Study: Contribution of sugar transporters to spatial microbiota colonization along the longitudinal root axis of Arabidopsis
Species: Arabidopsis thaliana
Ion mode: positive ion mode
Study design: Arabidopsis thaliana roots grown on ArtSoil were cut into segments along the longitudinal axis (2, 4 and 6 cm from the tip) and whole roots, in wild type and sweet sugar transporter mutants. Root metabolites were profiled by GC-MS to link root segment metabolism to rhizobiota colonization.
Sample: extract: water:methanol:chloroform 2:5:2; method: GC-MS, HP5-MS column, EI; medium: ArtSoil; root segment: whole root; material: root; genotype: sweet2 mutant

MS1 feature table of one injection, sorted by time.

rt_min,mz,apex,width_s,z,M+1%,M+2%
9.61,173.0,2.1e3,2,-,-,-
9.64,221.0,2.2e3,2,-,-,-
9.64,230.1,2.0e3,1,-,-,-
9.65,281.0,1.6e3,2,1,24,23
9.67,129.1,4.5e3,2,-,-,-
9.71,179.0,1.8e3,1,-,-,-
9.72,202.0,1.9e3,2,-,-,-
9.72,213.0,2.0e3,1,-,-,-
9.76,101.0,3.0e3,2,-,-,-
9.76,247.0,3.5e3,2,1,27,12
9.76,116.0,2.2e3,2,-,-,-
9.76,217.0,2.0e3,3,-,-,-
9.77,102.0,1.6e3,2,-,-,-
9.77,175.1,1.7e3,2,-,-,-
9.78,198.0,1.8e3,2,-,-,-
9.80,136.0,2.0e3,2,-,-,-
9.81,240.0,4.0e3,2,1,24,12
9.82,221.1,3.4e3,2,1,25,19
9.82,306.1,7.0e3,2,1,31,13
9.82,143.0,4.3e3,2,-,-,-
9.82,234.1,3.6e3,1,-,-,-
9.82,233.1,3.5e3,2,-,-,-
9.82,116.0,2.9e3,2,-,-,-
9.83,219.0,1.9e3,2,-,-,-
9.83,83.1,1.5e3,2,-,-,-
9.83,145.1,1.2e4,2,-,-,-
9.83,111.1,4.3e3,2,-,-,-
9.83,275.1,1.9e3,1,-,-,-
9.83,95.0,1.6e3,2,-,-,-
9.83,303.1,2.2e3,1,1,33,-
9.85,129.0,2.0e3,3,-,-,-
9.88,171.0,2.9e3,4,-,-,-
9.89,188.0,1.9e3,2,-,-,-
9.90,133.0,1.3e4,2,-,-,-
9.90,132.0,8.9e3,2,-,-,-
9.90,102.0,6.0e3,2,-,-,-
9.90,114.1,5.9e3,2,-,-,-
9.90,204.1,5.8e3,2,-,-,-
9.90,174.0,3.1e3,1,-,-,-
9.90,159.0,2.9e3,1,-,-,-
9.90,186.1,2.8e3,2,-,-,-
9.90,205.0,2.2e3,1,-,-,-
9.90,158.0,2.2e3,2,-,-,-
9.90,248.1,1.7e3,1,1,29,-
9.90,144.0,1.6e3,1,-,-,-
9.90,276.1,1.5e3,1,1,31,28
9.90,320.1,1.1e4,1,1,29,15
9.90,114.0,5.2e3,2,-,-,-
9.90,191.1,4.6e3,2,1,23,17
9.90,230.1,4.5e3,2,-,-,-
9.90,115.0,4.2e3,2,-,-,-
9.90,160.0,2.8e3,1,-,-,-
9.90,116.0,2.8e3,2,-,-,-
9.90,231.1,2.0e3,2,-,-,-
9.90,216.1,1.9e3,2,-,-,-
9.90,172.0,2.5e3,2,-,-,-
9.90,168.1,2.2e3,2,-,-,-
9.90,156.0,1.8e3,3,-,-,-
9.90,190.0,1.5e3,2,-,-,-
9.91,198.2,1.4e4,2,-,-,-
9.91,98.1,1.2e4,2,-,-,-
9.91,84.1,1.2e4,2,-,-,-
9.91,113.1,1.2e4,2,-,-,-
9.91,126.1,1.1e4,2,-,-,-
9.91,83.1,1.0e4,2,-,-,-
9.91,112.1,9.8e3,2,-,-,-
9.91,141.1,8.0e3,2,-,-,-
9.91,155.1,6.3e3,2,-,-,-
9.91,140.1,5.5e3,2,-,-,-
9.91,169.1,3.4e3,2,-,-,-
9.91,82.0,3.4e3,2,-,-,-
9.91,96.0,2.8e3,2,-,-,-
9.91,66.9,2.4e3,4,-,-,-
9.91,173.1,2.3e3,2,-,-,-
9.91,68.0,2.2e3,2,-,-,-
9.91,97.1,7.5e3,2,-,-,-
9.91,154.1,4.5e3,2,-,-,-
9.91,157.0,3.3e3,2,-,-,-
9.91,111.1,3.1e3,2,-,-,-
9.91,228.1,7.9e3,1,1,18,-
9.91,89.0,4.1e3,2,-,-,-
9.94,142.0,3.9e3,2,-,-,-
9.95,174.0,3.1e3,2,-,-,-
9.97,228.1,1.7e3,2,-,-,-
9.98,153.0,2.5e3,2,-,-,-
9.99,283.1,6.9e3,2,1,21,12
9.99,337.1,4.0e3,2,1,33,28
9.99,181.1,2.9e3,1,-,-,-
9.99,156.0,2.7e3,2,-,-,-
9.99,238.0,2.0e3,1,-,-,-
9.99,68.0,1.6e3,2,-,-,-
9.99,114.0,1.5e3,2,-,-,-
9.99,352.1,1.5e3,2,1,35,-
9.99,261.1,4.8e3,2,1,23,17
9.99,191.0,3.7e3,2,1,18,25
9.99,282.0,3.3e3,2,-,-,-
9.99,443.1,3.2e3,2,1,36,26
9.99,267.9,2.0e3,1,-,-,-
9.99,186.0,1.6e3,2,-,-,-
9.99,281.0,9.9e3,2,-,-,-
9.99,267.0,6.0e3,2,-,-,-
9.99,355.0,6.0e3,2,-,-,-
9.99,158.0,2.9e3,2,-,-,-
9.99,204.0,1.6e3,2,-,-,-
9.99,157.0,1.6e3,2,-,-,-
10.00,356.0,2.6e3,2,-,-,-
10.00,357.1,1.5e3,2,-,-,-
10.00,239.1,3.5e3,2,-,-,-
10.00,254.0,3.0e3,1,-,-,-
10.03,303.1,2.1e3,2,1,31,-
10.03,72.1,1.2e4,2,-,-,-
10.03,114.1,7.3e3,2,-,-,-
10.03,128.1,5.3e3,2,-,-,-
10.03,111.1,5.0e3,2,-,-,-
10.03,219.1,2.2e3,2,-,-,-
10.04,145.1,1.3e4,2,-,-,-
10.04,95.0,2.2e3,2,-,-,-
10.04,169.0,1.8e3,2,-,-,-
10.04,204.0,1.9e3,4,-,-,-
10.05,243.0,1.9e3,1,-,-,-
10.05,174.0,1.6e3,2,-,-,-
10.06,337.1,1.6e3,2,1,29,-
10.06,224.0,2.5e3,1,1,22,-
10.06,181.1,2.4e3,1,-,-,-
10.06,139.0,2.3e3,2,-,-,-
10.06,283.1,2.0e3,1,1,23,-
10.06,156.0,2.0e3,2,-,-,-
10.07,220.1,1.2e4,2,1,22,11
10.07,154.0,3.3e3,2,-,-,-
10.07,275.1,2.1e3,2,1,24,-
10.07,102.0,3.2e3,2,-,-,-
10.08,143.0,5.5e3,2,-,-,-
10.08,129.0,7.2e3,2,-,-,-
10.08,141.0,5.0e3,2,-,-,-
10.08,159.1,3.4e3,2,-,-,-
10.08,83.0,2.6e3,2,-,-,-
10.08,125.0,2.0e3,2,-,-,-
10.08,104.0,1.8e3,3,-,-,-
10.09,217.0,2.3e3,2,-,-,-
10.13,129.0,2.0e3,2,-,-,-
10.14,143.1,3.6e3,2,-,-,-
10.14,97.0,2.6e3,2,-,-,-
10.14,141.1,2.1e3,2,-,-,-
10.14,159.0,1.9e3,2,-,-,-
10.14,88.0,1.9e3,2,-,-,-
10.15,219.1,2.2e3,2,1,26,-
10.15,229.0,1.6e3,2,-,-,-
10.17,114.1,5.0e3,2,-,-,-
10.20,373.1,8.2e3,2,1,33,21
10.21,129.0,2.5e3,2,-,-,-
10.21,185.1,2.5e3,2,-,-,-
10.22,117.0,8.1e3,2,-,-,-
10.22,116.0,6.8e3,2,-,-,-
10.22,245.0,3.7e3,2,1,24,11
10.22,234.0,1.8e3,2,1,21,-
10.22,144.0,1.8e3,2,-,-,-
10.24,102.0,5.4e3,2,-,-,-
10.24,125.0,2.5e3,2,-,-,-
10.24,214.1,1.5e3,1,-,-,-
10.24,218.0,3.3e3,2,-,-,-
10.25,162.0,1.5e3,3,-,-,-
10.27,228.0,3.7e3,2,1,18,-
10.27,217.0,1.6e3,3,-,-,-
10.28,189.1,1.5e3,2,-,-,-
10.29,174.1,6.4e3,1,-,-,-
10.29,248.1,5.4e3,1,1,27,14
10.29,290.0,1.7e3,2,-,-,-
10.29,175.0,1.7e3,2,-,-,-
10.32,185.1,2.6e3,2,-,-,-
10.32,129.1,2.6e3,2,-,-,-
10.32,257.0,1.6e3,2,-,-,-
10.36,350.0,1.6e3,2,1,34,-
10.37,142.0,1.8e3,2,-,-,-
10.38,129.1,3.4e3,2,-,-,-
10.44,257.1,5.7e3,2,-,-,-
10.44,142.0,3.5e3,2,-,-,-
10.46,174.0,2.4e3,1,-,-,-
10.46,258.0,1.8e3,1,-,-,-
10.49,156.0,1.9e3,3,-,-,-
10.51,129.0,2.4e3,3,-,-,-
10.51,229.1,6.9e3,2,1,19,13
10.51,117.0,5.6e3,3,-,-,-
10.51,185.0,2.2e3,2,-,-,-
10.51,83.0,1.8e3,2,-,-,-
10.54,142.0,3.5e3,2,-,-,-
10.55,71.1,6.3e3,3,-,-,-
10.56,85.1,5.5e3,3,-,-,-
10.56,99.1,2.6e3,3,-,-,-
10.56,70.0,3.2e3,4,-,-,-
10.56,113.1,2.5e3,3,-,-,-
10.56,102.0,1.6e3,2,-,-,-
10.57,115.0,2.6e3,3,-,-,-
10.57,224.1,9.8e3,2,1,16,-
10.57,283.1,6.9e3,2,1,30,14
10.57,337.1,3.9e3,1,1,27,16
10.57,82.0,2.2e3,2,-,-,-
10.58,111.0,2.5e3,2,-,-,-
10.58,352.1,2.5e3,2,1,29,-
10.58,129.1,6.8e3,2,-,-,-
10.58,157.0,5.2e3,2,1,13,-
